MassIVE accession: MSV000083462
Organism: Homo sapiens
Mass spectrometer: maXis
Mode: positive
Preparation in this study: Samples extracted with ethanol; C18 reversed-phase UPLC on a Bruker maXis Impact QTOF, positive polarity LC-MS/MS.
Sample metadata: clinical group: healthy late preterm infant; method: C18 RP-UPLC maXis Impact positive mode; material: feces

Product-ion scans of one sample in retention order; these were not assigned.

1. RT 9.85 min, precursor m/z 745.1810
strong (>30%): 745.1796
medium (5-30%): 117.0903 409.2652
weak (<5%): 157.1035 157.1203 175.1341 184.0724 233.1763 273.1865 337.1107 342.2204 351.2233 371.2395 380.2492 389.2459 409.7709 438.2895 438.7892 447.2958 467.3114 467.8113 496.3275 496.8347 505.3378 525.3506 525.8527 554.3692 554.8793 563.3741 564.3900 583.8952 621.4169 679.4622 680.4592 737.4999 738.5123

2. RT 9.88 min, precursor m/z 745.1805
strong (>30%): 745.1813
medium (5-30%): 117.0904 175.1340 380.2438 409.2667 438.2891 447.2936 467.3081 496.3304 737.5026
weak (<5%): 99.0804 157.1223 174.0716 184.0737 186.1262 244.1660 313.1985 331.2084 337.1051 351.2243 380.7444 389.2532 409.7711 438.7972 467.8134 496.8263 497.3357 505.3352 525.3547 525.8552 554.3739 563.3763 621.4172 679.4589 680.4619 738.4993

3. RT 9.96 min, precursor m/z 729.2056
strong (>30%): 87.0445 99.0808 108.0866 115.0741 117.0906 137.1068 157.1224 166.1266 175.1325 186.1241 233.1741 389.2504 505.3340 725.8395 726.1701
medium (5-30%): 81.0326 159.1366 215.1500 244.1629 251.1847 255.1581 291.2186 331.2047 371.2393 429.2792 447.2905 449.3072 487.3289 563.3740 564.3742 621.4215 622.4255 679.4570 725.4991 726.4935 726.8298

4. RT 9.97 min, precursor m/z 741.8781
strong (>30%): 117.0915 175.1324 186.1246 351.2220 380.2468 389.2531 409.2665 409.7686 438.2881 438.7902 447.2943 467.3098 467.8115 496.3335 496.8300 505.3361 525.3486 525.8495 554.3759 554.8701 621.4204 679.4612 737.5046
medium (5-30%): 115.0760 157.1222 233.1754 331.2098 380.7532 381.2487 468.3101 506.3360 526.3474 563.3718 583.8980 612.4139 738.5131

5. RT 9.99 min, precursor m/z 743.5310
strong (>30%): 99.0801 117.0903 157.1051 157.1234 175.1320 186.1241 233.1751 351.2271 380.2481 389.2515 409.2641 409.7706 438.2890 438.7926 447.2928 467.3105 496.3321 505.3334 506.3387 525.3500 525.8549 554.3750 554.8751 563.3792 583.3923 621.4204 679.4578 737.5085
medium (5-30%): 87.0450 203.0937 322.2055 380.7479 467.8142 564.3837 612.4166 622.4228

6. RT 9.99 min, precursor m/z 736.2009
strong (>30%): 117.0910 175.1328 186.1237 233.1772 371.2411 380.2468 389.2493 409.2674 438.2893 438.7914 447.2883 467.3087 467.8105 496.3301 496.8288 505.3316 525.3528 525.8508 554.3724 621.4163 679.4573
medium (5-30%): 115.0757 157.1030 157.1216 215.1457 273.1867 313.1993 351.2247 380.7471 409.7689 448.2924 468.3157 554.8748 563.3727 583.3906 583.8942

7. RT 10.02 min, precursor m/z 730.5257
strong (>30%): 87.0448 99.0811 108.0866 115.0759 117.0915 137.1071 157.1228 166.1290 175.1328 233.1757 505.3362
medium (5-30%): 79.0646 81.0309 101.0960 118.0950 157.1001 159.1374 176.1378 177.1177 186.1239 195.1494 215.1533 224.1701 291.2169 313.1992 371.2384 389.2509 429.2816 447.2922 448.2986 487.3235 563.3766 591.5347 621.4214 679.4582 680.4562

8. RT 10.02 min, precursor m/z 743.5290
strong (>30%): 99.0814 117.0918 157.1242 175.1331 186.1208 215.1475 233.1742 244.1659 313.1973 380.2453 380.7495 389.2498 409.2667 409.7730 438.2886 438.7926 447.2975 467.3068 467.8099 496.3315 505.3352 525.3487 525.8542 554.3708 554.8740 563.3802 621.4175 679.4559 737.5011 738.5018
medium (5-30%): 232.1075 291.2165 448.2943 583.3895 583.8983 739.5131

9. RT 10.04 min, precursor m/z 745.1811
strong (>30%): 745.1809
medium (5-30%): 117.0910 409.2654 438.2889 467.3093
weak (<5%): 87.0458 99.0806 157.1219 175.1327 186.1242 233.1740 313.1980 351.2262 371.2382 380.2454 380.7484 389.2514 409.7712 438.7883 447.2912 467.8117 496.3307 496.8314 505.3358 506.3420 525.3509 525.8559 554.3717 554.8682 563.3744 583.3909 612.4186 621.4190 679.4596 737.5051 738.5099

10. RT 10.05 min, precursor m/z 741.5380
strong (>30%): 117.0912 157.1038 175.1311 186.1252 351.2249 371.2390 380.2465 380.7490 389.2515 409.2681 409.7671 438.2898 438.7904 447.2926 467.3068 467.8115 496.3288 496.8323 505.3336 525.3483 525.8519 554.3732 554.8740 563.3774 583.3958 621.4166 641.4352 679.4622 737.5020
medium (5-30%): 157.1228 233.1736 439.2890 448.2950 583.8860 612.9179 738.5083

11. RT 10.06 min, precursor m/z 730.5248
strong (>30%): 87.0440 99.0806 108.0856 115.0748 117.0911 137.1071 157.1226 166.1298 175.1324 233.1739 389.2528 505.3343 563.3785
medium (5-30%): 79.0660 81.0314 101.0946 186.1239 195.1488 224.1699 244.1671 255.1562 273.1895 291.2152 313.1969 331.2119 429.2786 447.2947 448.2939 487.3254 506.3405 545.3601 564.3839 603.4092 621.4199 622.4249 679.4608

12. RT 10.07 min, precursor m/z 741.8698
strong (>30%): 117.0910 175.1328 186.1237 233.1729 313.1996 351.2263 380.2435 380.7474 389.2502 409.2671 409.7692 438.2880 438.7893 447.2920 467.3073 467.8121 496.3294 496.8328 505.3317 525.3510 525.8542 526.3547 554.3738 554.8762 563.3749 583.3895 621.4144 679.4567 737.5009 738.5089
medium (5-30%): 331.2054 448.2969 468.3079 612.4176 622.4191 680.4706

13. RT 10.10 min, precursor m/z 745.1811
strong (>30%): 745.1802
medium (5-30%): 117.0901 175.1320 389.2487 409.2668 438.2909 525.3504 621.4207 679.4611 737.4988
weak (<5%): 99.0789 157.1017 157.1216 186.1242 233.1748 313.1973 331.2075 351.2269 371.2397 380.2473 409.7691 438.7901 447.2953 467.3087 467.8125 496.3305 496.8305 505.3337 506.3374 525.8517 554.3749 554.8733 563.3787 583.3959 612.4128 738.5056

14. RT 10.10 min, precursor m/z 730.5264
strong (>30%): 87.0441 99.0807 108.0860 115.0755 117.0915 137.1070 157.1226 175.1328 233.1751 447.2906 505.3361
medium (5-30%): 79.0664 81.0308 101.0968 158.1251 166.1270 173.1172 186.1218 195.1492 197.1144 215.1487 224.1696 255.1547 273.2023 291.2149 313.2013 331.2065 371.2402 389.2523 429.2817 487.3199 563.3768 564.3789 621.4152 679.4572 680.4638

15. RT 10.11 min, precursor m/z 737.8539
strong (>30%): 108.0856 117.0912 157.1027 157.1213 175.1331 186.1235 233.1733 351.2242 380.2474 389.2513 409.2669 409.7689 438.2877 438.7890 447.2929 467.3088 467.8116 496.3314 496.8325 505.3327 525.3526 554.3711 563.3752 621.4164 679.4613
medium (5-30%): 99.0806 115.0756 313.1974 331.2115 371.2395 380.7491 525.8560 554.8761 583.3939 641.4418 680.4692

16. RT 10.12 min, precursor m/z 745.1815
strong (>30%): 745.1815
medium (5-30%): 409.2682 438.2888 447.2949 467.3089 496.3305 505.3344 525.3491 737.5022
weak (<5%): 87.0442 99.0814 115.0747 117.0913 157.1201 175.1331 186.1250 215.1451 233.1731 331.2053 351.2235 380.2479 380.7506 389.2501 409.7677 438.7901 467.8108 496.8289 525.8523 554.3722 554.8742 563.3763 583.3958 612.4172 621.4166 679.4560 738.5062

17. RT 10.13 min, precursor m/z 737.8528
strong (>30%): 117.0910 175.1328 186.1239 233.1752 313.1979 351.2250 371.2427 380.2464 389.2504 409.2669 438.2888 438.7938 447.2921 467.3088 467.8106 496.3305 496.8287 505.3340 525.3533 554.3719 563.3756 583.3917 621.4216 679.4619
medium (5-30%): 99.0799 108.0837 115.0748 157.1049 157.1208 215.1462 331.2103 342.2210 409.7681 448.2953 506.3349 525.8539

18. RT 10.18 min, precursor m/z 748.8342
strong (>30%): 745.1821 745.5158 745.8492
medium (5-30%): 744.8477 746.1855 746.5188
weak (<5%): 115.0757 117.0912 157.1218 174.0739 175.1315 233.1742 389.2498 481.2317 505.3357 563.3846 621.4269 622.4237 679.4605 737.4993 738.5206 744.7329 744.9349 745.0049 745.6786 746.4548 746.8446

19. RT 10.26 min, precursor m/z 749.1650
strong (>30%): 745.5153 745.8521
medium (5-30%): 745.1827 746.1848 746.5208
weak (<5%): 87.0458 99.0807 117.0907 157.1228 166.1242 175.1326 186.1248 203.0892 233.1759 313.2032 365.1448 423.2251 447.2890 503.3223 505.3406 563.3815 597.3123 621.4193 622.4279 679.4564 737.4973 738.5103 744.8466 745.6899 746.8456 747.1727

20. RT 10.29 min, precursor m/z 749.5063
strong (>30%): 745.8471 746.1842
medium (5-30%): 87.0441 108.0870 115.0742 117.0892 174.0716 175.1321 203.0930 447.2886 563.3761 737.4980 745.1898 745.5155 746.5145 746.8470
weak (<5%): 99.0801 137.1090 157.1218 166.1294 204.0904 232.1161 233.1129 233.1716 249.0643 307.1026 365.1382 389.2448 621.4206 655.3531 679.4513 680.4554 745.6785 746.0957 749.5110

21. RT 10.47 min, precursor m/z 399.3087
strong (>30%): 399.3069
medium (5-30%): 115.9638 163.0785
weak (<5%): 397.2929

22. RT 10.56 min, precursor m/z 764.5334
strong (>30%): 764.5281
medium (5-30%): 117.0915 157.1197 232.1142 261.1372 290.1547 371.2416 389.2521 409.2695 438.2880 438.7930 467.3088 467.8080 496.3317 496.8225 505.3288 525.3505 554.3741 554.8804 563.3681 621.4274 679.4617 680.4597 737.5143
weak (<5%): 233.1731 244.1638 249.0592 273.1860 342.2173 351.2298 380.2456 409.7706 447.2893 525.8493 612.4142 641.4381

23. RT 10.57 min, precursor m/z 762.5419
strong (>30%): 99.0794 115.0755 137.1051 155.0800 157.1030 157.1242 175.1337 232.1125 233.1723 262.1349 351.2252 371.2413 389.2485 400.2639 409.2705 438.2875 438.7876 447.2955 467.3043 496.3221 496.8358 505.3307 525.3534 554.3683 563.3883 583.3898 621.4161 622.4183 679.4726 680.4697 699.4704 737.5002
medium (5-30%): 117.0907 379.2381 409.7712 582.3904

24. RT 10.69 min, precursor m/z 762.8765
strong (>30%): 87.0443 99.0792 117.0903 155.0746 157.1051 157.1219 175.1312 186.1247 215.1441 232.1118 233.1739 273.1862 290.1533 371.2404 380.2511 389.2440 409.2636 409.7673 438.2858 438.7968 447.2951 467.3033 467.8153 496.3319 496.8358 505.3283 525.3514 554.3708 563.3730 564.3781 612.4116 621.4203 641.4383 679.4617 737.4999
medium (5-30%): 313.1977

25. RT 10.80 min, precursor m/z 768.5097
strong (>30%): 764.8631 765.1972
medium (5-30%): 117.0899 203.0928 621.4181 679.4614 713.4016 737.5085 764.5352 765.5303 765.8656
weak (<5%): 99.0792 157.1240 175.1384 204.0913 206.1461 232.1114 233.1778 249.0661 290.1502 305.0901 365.1407 389.2544 447.2946 505.3301 539.2764 563.3800 655.3508 738.5004 764.7473 768.5112

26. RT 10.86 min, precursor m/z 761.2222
strong (>30%): 87.0432 99.0800 117.0895 157.1035 157.1202 175.1320 313.1972 351.2273 371.2433 380.2451 389.2529 409.2627 409.7623 438.2862 438.7879 447.2930 467.3117 467.8107 496.3316 496.8309 505.3336 525.3535 525.8527 554.3735 554.8643 563.3810 583.3959 583.8934 621.4210 679.4633 737.5011
medium (5-30%): 115.0756 233.1724 262.1358 612.4214 612.9212

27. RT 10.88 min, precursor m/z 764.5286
strong (>30%): 764.5282
medium (5-30%): 99.0817 115.0755 117.0910 157.1193 175.1316 186.1249 233.1762 371.2419 380.2458 389.2534 409.2697 409.7640 438.2887 438.7861 447.2916 467.3119 467.8118 496.3324 496.8295 505.3350 525.3511 554.3759 563.3785 583.4024 621.4200 679.4588 737.5023 738.4961
weak (<5%): 81.0332 203.0899 232.1124 331.2107 351.7296 448.3003 680.4595

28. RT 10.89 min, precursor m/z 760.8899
strong (>30%): 99.0803 115.0761 117.0906 157.1071 175.1332 186.1243 203.0935 215.1441 261.1331 313.2011 351.2266 380.2470 389.2514 409.2639 409.7679 438.2899 438.7915 439.2864 447.2924 467.3071 467.8124 496.3311 496.8316 497.3268 505.3393 525.3550 525.8506 554.3726 554.8746 563.3755 583.3964 612.4096 621.4191 679.4612 680.4603 737.5081

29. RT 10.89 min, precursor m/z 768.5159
strong (>30%): 764.8630 765.1982
medium (5-30%): 117.0894 174.0724 233.1112 447.2912 505.3423 539.2712 621.4327 679.4694 713.3961 737.5014 764.5226 765.5327 765.8594
weak (<5%): 87.0436 233.1741 247.0495 290.1566 307.1049 309.1008 328.1862 563.3776 597.3195 655.3556 656.3473 715.3786 764.7697

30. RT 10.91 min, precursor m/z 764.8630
strong (>30%): 764.8639
medium (5-30%): 99.0813 115.0767 117.0913 157.1221 175.1318 186.1231 203.0918 215.1450 232.1124 233.1119 233.1770 351.2232 380.2466 389.2500 409.2659 409.7694 438.2876 438.7915 447.2889 467.3164 467.8125 496.3319 496.8367 505.3376 525.3497 525.8575 554.3743 563.3812 612.4154 621.4158 622.4310 679.4581 680.4635 737.4976 738.5126

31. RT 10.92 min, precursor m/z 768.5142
strong (>30%): 764.8620 765.1961
medium (5-30%): 117.0910 232.1175 249.0618 261.1360 563.3741 621.4168 679.4613 737.5090 764.5319 765.5388 765.8666 766.1986
weak (<5%): 157.1224 174.0758 175.1333 203.0912 204.0884 247.0481 290.1551 305.0891 307.0962 309.1120 389.2546 423.1837 539.2721 597.3184 655.3510 738.5017 764.6360 765.1201

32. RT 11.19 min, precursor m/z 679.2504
strong (>30%): 337.1049 365.1362
medium (5-30%): 338.1047 366.1385
weak (<5%): 367.1385

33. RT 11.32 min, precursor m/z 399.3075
strong (>30%): 399.3082
medium (5-30%): 115.9648 147.1192 191.1469 352.6825
weak (<5%): 117.9609

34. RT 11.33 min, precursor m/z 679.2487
strong (>30%): 337.1049 365.1354
medium (5-30%): 338.1103 366.1394
weak (<5%): 115.9658 367.1389

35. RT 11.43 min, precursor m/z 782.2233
strong (>30%): 87.0452 99.0802 117.0899 137.1072 155.0808 157.1185 175.1341 186.1265 232.1092 233.1735 261.1333 273.1851 351.7200 371.2479 389.2495 409.2643 438.2870 438.7766 447.2865 448.2928 467.3160 467.8194 496.3285 496.8376 505.3325 506.3475 525.3528 526.3489 554.3771 563.3702 612.4109 621.4191 641.4269 655.3548 679.4622 737.4991

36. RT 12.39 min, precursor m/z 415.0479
strong (>30%): 105.0337 149.0599 283.0252
medium (5-30%): 150.0629 150.9860 168.9951 195.0099 212.9851 239.0013
weak (<5%): 106.0364 116.9741 151.0634 177.0033 194.9746 210.9889 213.9916 220.9910 230.9956 240.0042 257.0106 265.0123 369.0442

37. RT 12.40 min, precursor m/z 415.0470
strong (>30%): 149.0597
medium (5-30%): 105.0338 150.0624 150.9833 195.0105 212.9858 239.0016 283.0262
weak (<5%): 106.0379 132.9743 168.9944 177.0011 197.0160 213.9878 220.9872 230.9958 240.0043 257.0124 265.0186 281.0317 284.0248 369.0500
